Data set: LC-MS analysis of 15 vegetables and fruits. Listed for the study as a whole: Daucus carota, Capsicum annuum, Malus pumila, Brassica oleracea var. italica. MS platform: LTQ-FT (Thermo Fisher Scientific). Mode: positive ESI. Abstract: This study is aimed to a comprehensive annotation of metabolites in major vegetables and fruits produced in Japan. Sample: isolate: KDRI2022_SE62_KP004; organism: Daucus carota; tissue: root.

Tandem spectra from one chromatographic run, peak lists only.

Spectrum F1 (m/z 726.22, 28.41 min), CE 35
[299.17,12%]; [317.06,68%]; [431.58,8%]; [578.88,47%]; [585.10,9%]; [593.00,53%]; [594.05,14%]; [639.31,9%]; [707.47,20%]; [708.11,100%]

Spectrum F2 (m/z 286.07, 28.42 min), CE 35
[121.86,100%]; [164.90,16%]

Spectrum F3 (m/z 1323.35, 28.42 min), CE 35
[573.12,43%]; [574.10,10%]; [735.11,5%]; [867.11,14%]; [868.23,4%]; [897.05,11%]; [1029.11,100%]; [1030.21,40%]; [1191.25,4%]

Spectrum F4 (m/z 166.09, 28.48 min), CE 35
[119.90,100%]; [148.88,4%]

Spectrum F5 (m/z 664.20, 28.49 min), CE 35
[308.12,55%]; [339.20,6%]; [373.01,5%]; [470.16,7%]; [502.06,100%]; [535.04,5%]; [645.70,8%]; [646.32,10%]

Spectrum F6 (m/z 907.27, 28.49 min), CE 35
[287.10,100%]; [288.13,42%]; [289.10,37%]; [449.10,26%]; [450.22,19%]; [612.81,20%]; [743.40,29%]; [744.17,73%]; [745.24,51%]; [775.33,10%]

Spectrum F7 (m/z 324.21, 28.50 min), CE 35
[268.14,100%]

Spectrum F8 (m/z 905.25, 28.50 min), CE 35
[287.07,100%]; [449.08,43%]; [743.24,100%]

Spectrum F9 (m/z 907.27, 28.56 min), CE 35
[287.07,100%]; [288.11,72%]; [289.05,37%]; [448.96,30%]; [450.10,32%]; [451.11,20%]; [611.76,8%]; [743.15,13%]; [744.11,93%]; [745.17,43%]

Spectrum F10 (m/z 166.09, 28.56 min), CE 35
[119.89,100%]; [148.86,4%]

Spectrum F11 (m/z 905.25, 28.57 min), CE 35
[287.10,100%]; [449.10,31%]; [743.08,94%]

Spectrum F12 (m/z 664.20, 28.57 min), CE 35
[308.11,58%]; [341.14,4%]; [372.93,9%]; [470.12,6%]; [502.09,100%]; [534.82,5%]; [645.99,12%]

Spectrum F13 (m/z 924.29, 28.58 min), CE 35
[313.11,26%]; [449.45,18%]; [467.29,100%]; [468.37,33%]; [492.40,16%]; [509.46,21%]; [630.35,21%]; [696.28,34%]; [804.00,16%]; [826.77,40%]

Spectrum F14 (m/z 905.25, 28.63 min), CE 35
[287.00,100%]; [449.04,34%]; [743.12,97%]

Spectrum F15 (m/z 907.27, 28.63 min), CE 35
[287.07,100%]; [288.10,49%]; [289.20,16%]; [448.99,18%]; [450.04,18%]; [450.97,8%]; [743.44,27%]; [744.24,87%]; [745.17,36%]

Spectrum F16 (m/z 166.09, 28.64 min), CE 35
[119.93,100%]; [148.86,4%]

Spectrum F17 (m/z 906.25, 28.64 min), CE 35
[287.09,100%]; [288.07,27%]; [449.03,29%]; [450.09,11%]; [743.14,66%]; [744.15,58%]

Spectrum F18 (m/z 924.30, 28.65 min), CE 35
[287.16,80%]; [356.88,47%]; [451.44,30%]; [468.48,87%]; [612.27,40%]; [614.36,44%]; [792.52,42%]; [857.30,63%]; [885.56,100%]; [901.90,31%]

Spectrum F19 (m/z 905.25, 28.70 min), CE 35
[287.04,100%]; [288.08,27%]; [449.03,37%]; [450.10,16%]; [743.11,63%]; [744.17,58%]

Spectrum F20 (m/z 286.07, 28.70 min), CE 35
[121.87,100%]; [165.02,16%]

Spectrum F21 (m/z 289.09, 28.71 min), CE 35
[126.88,100%]

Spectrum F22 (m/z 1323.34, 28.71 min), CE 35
[447.07,4%]; [573.18,47%]; [735.20,7%]; [867.17,25%]; [897.09,7%]; [1029.14,100%]; [1191.17,6%]

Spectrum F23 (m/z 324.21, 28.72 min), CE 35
[268.10,100%]

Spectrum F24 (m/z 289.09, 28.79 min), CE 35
[126.87,100%]

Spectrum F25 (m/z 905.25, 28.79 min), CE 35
[287.03,100%]; [288.10,21%]; [449.04,32%]; [450.11,8%]; [743.13,73%]; [744.21,39%]

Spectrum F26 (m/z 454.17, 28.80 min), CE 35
[227.05,36%]; [275.58,100%]; [292.10,30%]; [304.88,23%]; [306.53,38%]; [307.17,28%]; [437.21,28%]; [440.19,28%]; [442.70,77%]; [447.79,32%]

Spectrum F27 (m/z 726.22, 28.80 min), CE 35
[299.05,7%]; [317.10,61%]; [432.00,14%]; [592.98,30%]; [594.14,14%]; [610.45,8%]; [659.37,11%]; [660.19,7%]; [707.93,100%]; [712.18,8%]

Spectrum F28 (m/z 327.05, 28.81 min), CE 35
[133.03,26%]; [174.94,15%]; [177.01,12%]; [233.08,14%]; [250.87,100%]; [269.14,32%]; [270.25,90%]; [297.15,11%]; [308.52,18%]; [309.22,29%]

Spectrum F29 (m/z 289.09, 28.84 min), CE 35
[126.87,100%]

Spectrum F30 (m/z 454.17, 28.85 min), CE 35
[165.95,35%]; [268.89,33%]; [289.01,79%]; [306.45,100%]; [314.23,32%]; [380.69,35%]; [392.20,61%]; [408.11,93%]; [422.65,44%]; [436.29,97%]

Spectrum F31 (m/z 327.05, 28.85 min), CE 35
[133.01,46%]; [153.01,13%]; [174.93,26%]; [233.11,17%]; [250.85,100%]; [269.15,51%]; [270.16,94%]; [271.15,22%]; [309.16,50%]; [318.18,21%]

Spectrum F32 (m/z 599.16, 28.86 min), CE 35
[311.05,100%]; [532.69,4%]

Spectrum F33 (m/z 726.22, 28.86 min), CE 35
[287.13,10%]; [299.17,21%]; [317.05,73%]; [497.62,11%]; [592.90,29%]; [594.21,23%]; [611.11,9%]; [659.71,14%]; [682.74,9%]; [708.08,100%]

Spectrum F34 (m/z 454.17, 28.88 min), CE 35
[275.90,52%]; [291.09,32%]; [304.37,18%]; [306.71,100%]; [322.10,15%]; [371.30,16%]; [408.22,18%]; [410.09,49%]; [425.14,27%]; [447.77,30%]

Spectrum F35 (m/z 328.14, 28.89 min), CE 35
[310.12,100%]

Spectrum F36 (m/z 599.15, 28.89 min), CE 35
[311.12,100%]; [476.26,6%]; [581.22,4%]

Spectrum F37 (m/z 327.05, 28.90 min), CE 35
[132.97,31%]; [174.74,23%]; [214.94,14%]; [232.93,14%]; [250.95,94%]; [269.14,41%]; [270.19,100%]; [286.03,14%]; [308.11,21%]; [309.08,34%]

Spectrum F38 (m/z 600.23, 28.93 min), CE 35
[208.06,12%]; [237.15,15%]; [297.20,10%]; [298.13,48%]; [311.05,100%]; [312.19,49%]; [518.55,9%]; [578.87,16%]; [582.09,26%]; [591.13,23%]

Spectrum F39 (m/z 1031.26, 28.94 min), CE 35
[329.20,7%]; [423.11,14%]; [435.21,8%]; [557.19,19%]; [575.15,100%]

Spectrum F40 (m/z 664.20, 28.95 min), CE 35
[308.16,60%]; [372.80,7%]; [470.19,7%]; [501.50,6%]; [502.12,100%]; [535.12,6%]; [645.62,4%]; [646.24,7%]

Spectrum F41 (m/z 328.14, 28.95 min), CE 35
[310.09,100%]

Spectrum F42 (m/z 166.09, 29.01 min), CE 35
[119.89,100%]; [148.92,4%]

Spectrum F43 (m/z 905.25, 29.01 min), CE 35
[287.05,100%]; [449.05,31%]; [743.13,92%]

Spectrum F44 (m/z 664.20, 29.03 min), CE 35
[308.08,42%]; [372.88,6%]; [470.27,7%]; [502.13,100%]; [646.11,4%]

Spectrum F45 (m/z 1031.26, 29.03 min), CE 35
[329.14,10%]; [423.24,13%]; [435.11,5%]; [557.14,12%]; [575.13,100%]

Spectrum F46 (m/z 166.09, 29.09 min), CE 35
[119.90,100%]; [148.86,5%]

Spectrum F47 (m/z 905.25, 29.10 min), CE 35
[287.01,100%]; [449.10,33%]; [743.11,100%]

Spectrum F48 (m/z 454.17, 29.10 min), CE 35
[216.30,21%]; [261.27,56%]; [289.41,35%]; [362.93,29%]; [388.89,37%]; [407.27,31%]; [411.18,100%]; [415.22,30%]; [422.24,54%]; [437.09,87%]

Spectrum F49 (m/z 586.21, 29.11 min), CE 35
[230.25,12%]; [289.08,64%]; [359.78,11%]; [420.87,100%]; [438.66,20%]; [453.24,19%]; [471.05,35%]; [521.46,13%]; [549.80,14%]; [558.61,13%]

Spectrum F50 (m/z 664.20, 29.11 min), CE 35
[308.12,62%]; [372.91,4%]; [470.01,7%]; [501.53,11%]; [502.15,100%]; [535.01,4%]; [646.17,6%]

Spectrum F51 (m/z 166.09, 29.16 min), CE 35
[119.91,100%]; [148.93,4%]

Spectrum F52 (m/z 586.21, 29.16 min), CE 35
[258.77,5%]; [288.98,29%]; [406.02,11%]; [420.34,22%]; [421.04,100%]; [471.28,14%]; [505.14,15%]; [541.91,6%]; [560.13,6%]; [567.36,11%]

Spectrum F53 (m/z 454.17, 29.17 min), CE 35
[289.04,32%]; [290.06,46%]; [322.76,20%]; [355.14,20%]; [394.88,49%]; [411.10,52%]; [414.24,19%]; [437.16,100%]; [438.36,22%]; [446.03,39%]

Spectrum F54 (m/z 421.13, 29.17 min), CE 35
[126.94,78%]; [288.96,100%]

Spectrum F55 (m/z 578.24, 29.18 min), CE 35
[165.95,14%]; [251.03,8%]; [275.11,15%]; [306.87,11%]; [359.18,12%]; [377.02,44%]; [394.97,100%]; [413.04,24%]

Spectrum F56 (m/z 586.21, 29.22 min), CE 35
[289.06,21%]; [420.77,100%]; [421.49,7%]

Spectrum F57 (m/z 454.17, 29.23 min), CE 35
[213.07,53%]; [215.17,13%]; [271.28,29%]; [289.13,100%]; [292.68,14%]; [307.40,14%]; [322.21,11%]; [353.41,22%]; [396.81,14%]; [436.18,25%]

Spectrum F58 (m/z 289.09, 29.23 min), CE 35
[126.88,100%]

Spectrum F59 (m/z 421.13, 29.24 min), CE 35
[126.94,67%]; [289.08,100%]

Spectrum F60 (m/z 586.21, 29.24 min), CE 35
[401.88,48%]; [421.27,94%]; [421.97,42%]; [423.04,49%]; [472.08,82%]; [524.44,100%]; [525.10,44%]; [565.37,55%]; [566.75,61%]; [569.50,52%]

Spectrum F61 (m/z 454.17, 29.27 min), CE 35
[216.10,59%]; [249.80,39%]; [279.90,32%]; [289.22,100%]; [304.10,54%]; [326.25,70%]; [411.24,38%]; [418.13,42%]; [436.04,43%]; [445.98,57%]

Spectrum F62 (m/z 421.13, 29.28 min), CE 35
[126.86,78%]; [258.77,6%]; [289.01,100%]

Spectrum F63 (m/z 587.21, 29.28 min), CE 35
[345.28,51%]; [378.06,35%]; [422.13,98%]; [423.17,55%]; [522.36,44%]; [524.45,96%]; [525.17,55%]; [550.49,41%]; [566.65,100%]; [569.00,59%]

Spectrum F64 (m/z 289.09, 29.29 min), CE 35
[126.84,100%]

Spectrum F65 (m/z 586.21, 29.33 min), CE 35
[259.15,11%]; [322.74,15%]; [341.34,12%]; [378.09,19%]; [421.24,20%]; [424.14,12%]; [471.13,30%]; [472.33,11%]; [524.54,100%]; [569.35,17%]

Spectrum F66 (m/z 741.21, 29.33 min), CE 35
[357.45,68%]; [395.25,40%]; [556.48,44%]; [558.40,47%]; [575.23,48%]; [576.09,100%]; [651.03,67%]; [675.24,50%]; [695.11,47%]; [723.15,84%]

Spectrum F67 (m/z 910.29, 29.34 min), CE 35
[289.03,48%]; [385.01,15%]; [415.23,10%]; [433.23,50%]; [451.05,100%]; [456.64,12%]; [511.44,47%]; [583.02,21%]; [595.27,15%]; [726.73,34%]

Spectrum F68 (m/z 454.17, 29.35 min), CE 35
[154.30,13%]; [165.82,23%]; [211.01,67%]; [213.10,55%]; [233.29,13%]; [280.15,29%]; [366.97,31%]; [375.26,19%]; [411.42,23%]; [436.33,100%]

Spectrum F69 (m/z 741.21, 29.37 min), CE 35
[395.04,21%]; [434.25,19%]; [447.17,81%]; [495.88,27%]; [513.28,31%]; [558.46,26%]; [574.83,33%]; [576.14,100%]; [636.07,24%]; [697.21,21%]

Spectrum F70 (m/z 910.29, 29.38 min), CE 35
[289.02,35%]; [385.03,18%]; [403.20,17%]; [433.12,100%]; [450.30,30%]; [451.23,18%]; [564.80,15%]; [576.85,24%]; [876.16,58%]; [886.70,25%]

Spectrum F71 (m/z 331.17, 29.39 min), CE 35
[119.96,7%]; [165.96,100%]

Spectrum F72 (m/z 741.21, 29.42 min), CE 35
[327.69,66%]; [447.24,89%]; [575.14,100%]; [576.05,54%]; [589.19,56%]; [594.05,45%]; [639.40,42%]; [660.04,54%]; [696.43,56%]; [722.37,62%]

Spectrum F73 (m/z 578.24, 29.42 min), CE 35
[166.03,16%]; [251.04,6%]; [275.13,14%]; [306.86,11%]; [359.10,13%]; [377.08,37%]; [395.06,100%]; [412.93,27%]

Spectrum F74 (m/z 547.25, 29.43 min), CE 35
[220.02,57%]; [381.89,100%]

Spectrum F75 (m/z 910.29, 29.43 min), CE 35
[289.00,90%]; [387.26,19%]; [432.90,24%]; [451.02,100%]; [573.35,28%]; [583.11,33%]; [594.87,19%]; [727.24,31%]; [744.46,22%]; [843.58,27%]

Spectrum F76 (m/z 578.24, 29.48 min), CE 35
[165.99,16%]; [251.02,5%]; [275.12,16%]; [306.96,10%]; [359.24,12%]; [377.08,41%]; [395.05,100%]; [413.02,24%]

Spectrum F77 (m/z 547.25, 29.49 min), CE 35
[220.12,55%]; [381.93,100%]

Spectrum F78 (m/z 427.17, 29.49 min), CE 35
[261.97,100%]

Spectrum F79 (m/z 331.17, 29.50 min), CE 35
[119.98,8%]; [165.91,100%]; [254.97,6%]; [313.01,15%]

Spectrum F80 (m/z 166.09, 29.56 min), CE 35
[119.91,100%]; [148.92,4%]

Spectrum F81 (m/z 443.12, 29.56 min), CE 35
[317.08,100%]

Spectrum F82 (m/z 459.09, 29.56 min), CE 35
[165.94,47%]; [333.12,55%]; [346.08,43%]; [353.49,89%]; [393.31,40%]; [407.61,40%]; [415.37,70%]; [440.64,59%]; [441.38,100%]; [447.02,67%]

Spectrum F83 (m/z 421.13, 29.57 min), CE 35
[126.85,54%]; [127.87,27%]; [260.12,8%]; [289.01,41%]; [290.02,100%]; [377.24,4%]; [386.22,5%]; [404.14,4%]; [410.87,5%]; [412.22,5%]

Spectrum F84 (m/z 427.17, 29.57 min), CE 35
[262.07,100%]

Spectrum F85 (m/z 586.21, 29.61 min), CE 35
[289.02,28%]; [420.90,100%]; [500.32,6%]

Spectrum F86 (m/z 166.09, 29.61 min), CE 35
[119.88,100%]; [148.86,5%]

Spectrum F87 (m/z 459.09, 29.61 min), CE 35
[301.06,50%]; [333.12,53%]; [353.40,87%]; [362.68,98%]; [407.79,67%]; [413.97,51%]; [418.15,71%]; [441.14,90%]; [442.17,94%]; [443.20,100%]

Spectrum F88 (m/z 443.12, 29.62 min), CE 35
[317.07,100%]

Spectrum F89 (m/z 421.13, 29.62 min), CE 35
[126.93,60%]; [127.98,33%]; [260.18,7%]; [288.97,33%]; [290.02,100%]; [327.97,5%]; [386.19,16%]; [403.87,7%]; [404.79,6%]

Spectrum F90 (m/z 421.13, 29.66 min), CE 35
[126.95,78%]; [258.80,5%]; [288.95,100%]

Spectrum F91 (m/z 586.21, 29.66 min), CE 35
[258.94,6%]; [289.03,67%]; [393.92,6%]; [420.98,100%]; [422.19,10%]; [424.26,7%]; [428.11,7%]; [500.25,39%]; [561.68,10%]; [568.17,13%]

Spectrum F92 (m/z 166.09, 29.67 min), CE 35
[119.89,100%]

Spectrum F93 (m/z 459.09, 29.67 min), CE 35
[257.68,23%]; [333.14,31%]; [346.17,46%]; [353.54,62%]; [362.62,44%]; [407.71,63%]; [415.52,54%]; [422.31,26%]; [441.07,22%]; [449.99,100%]

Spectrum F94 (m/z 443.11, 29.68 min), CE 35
[317.07,100%]

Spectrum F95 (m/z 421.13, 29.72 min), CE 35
[126.86,69%]; [289.07,100%]

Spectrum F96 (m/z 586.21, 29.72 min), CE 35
[289.06,30%]; [330.69,19%]; [420.94,100%]; [453.14,20%]; [481.30,19%]; [500.17,59%]; [540.46,23%]; [545.06,22%]; [561.67,67%]; [568.45,29%]

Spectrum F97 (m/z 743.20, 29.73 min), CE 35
[287.03,100%]; [449.10,32%]; [581.10,27%]

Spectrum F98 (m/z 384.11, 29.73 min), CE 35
[252.01,100%]

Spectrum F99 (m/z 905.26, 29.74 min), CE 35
[287.03,62%]; [299.17,5%]; [383.20,4%]; [413.16,5%]; [431.14,16%]; [449.15,100%]; [611.14,4%]; [743.18,17%]; [773.27,9%]; [887.13,7%]

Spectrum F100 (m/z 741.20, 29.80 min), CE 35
[287.02,100%]; [449.04,35%]; [581.09,30%]

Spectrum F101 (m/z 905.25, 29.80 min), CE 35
[287.02,74%]; [431.05,11%]; [449.17,100%]; [743.10,15%]; [773.29,9%]; [887.22,4%]

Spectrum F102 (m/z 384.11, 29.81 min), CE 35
[252.05,100%]

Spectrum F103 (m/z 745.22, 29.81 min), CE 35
[287.02,100%]; [288.04,78%]; [289.19,16%]; [449.05,17%]; [450.10,30%]; [451.11,14%]; [581.01,10%]; [582.09,35%]; [583.16,19%]

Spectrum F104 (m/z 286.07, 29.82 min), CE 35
[121.83,100%]; [164.97,17%]

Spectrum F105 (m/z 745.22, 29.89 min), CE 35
[287.03,100%]; [288.06,72%]; [289.13,22%]; [449.09,21%]; [450.21,33%]; [451.18,17%]; [581.01,18%]; [582.13,46%]; [583.10,13%]

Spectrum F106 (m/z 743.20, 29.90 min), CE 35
[287.04,100%]; [449.04,33%]; [581.07,31%]

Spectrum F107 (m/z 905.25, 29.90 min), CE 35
[287.11,72%]; [431.14,9%]; [449.09,100%]; [743.19,14%]; [773.26,12%]

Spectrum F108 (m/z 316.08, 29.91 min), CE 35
[121.84,100%]; [195.02,37%]

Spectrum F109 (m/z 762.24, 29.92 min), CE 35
[289.19,35%]; [450.52,24%]; [467.05,18%]; [470.25,14%]; [582.78,23%]; [613.16,24%]; [616.86,20%]; [743.24,14%]; [744.45,100%]; [745.30,23%]

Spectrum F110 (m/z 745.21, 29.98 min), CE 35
[287.05,100%]; [288.07,86%]; [289.05,29%]; [448.99,20%]; [450.04,33%]; [451.11,10%]; [581.21,13%]; [582.12,42%]; [583.28,12%]

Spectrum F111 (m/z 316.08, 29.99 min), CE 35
[121.92,100%]; [195.04,41%]; [273.18,4%]

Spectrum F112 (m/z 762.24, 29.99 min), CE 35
[288.94,17%]; [450.83,28%]; [470.08,20%]; [613.17,51%]; [640.36,16%]; [651.34,18%]; [696.64,16%]; [740.04,41%]; [744.45,100%]; [745.21,57%]

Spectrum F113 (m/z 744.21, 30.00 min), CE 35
[287.06,100%]; [288.11,21%]; [449.03,31%]; [450.10,8%]; [581.09,28%]; [582.17,13%]

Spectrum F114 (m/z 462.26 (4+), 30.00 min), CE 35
[353.37,18%]; [362.67,10%]; [407.84,8%]; [415.46,31%]; [422.46,9%]; [426.66,8%]; [496.97,6%]; [543.54,6%]; [562.95,100%]; [693.64,5%]

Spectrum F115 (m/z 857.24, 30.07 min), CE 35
[298.06,7%]; [312.24,5%]; [384.07,16%]; [401.18,100%]

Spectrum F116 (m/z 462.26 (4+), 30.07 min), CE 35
[160.92,5%]; [353.41,18%]; [362.85,7%]; [407.78,6%]; [415.49,37%]; [422.44,10%]; [553.64,5%]; [563.04,100%]; [625.11,6%]; [693.66,5%]

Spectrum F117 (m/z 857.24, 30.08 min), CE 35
[298.10,7%]; [312.04,5%]; [384.10,18%]; [385.14,6%]; [401.10,100%]; [402.13,28%]

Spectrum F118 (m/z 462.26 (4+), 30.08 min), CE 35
[353.38,11%]; [362.65,10%]; [397.69,5%]; [407.74,7%]; [415.50,34%]; [422.59,9%]; [454.54,5%]; [562.93,100%]; [625.17,5%]; [693.82,6%]
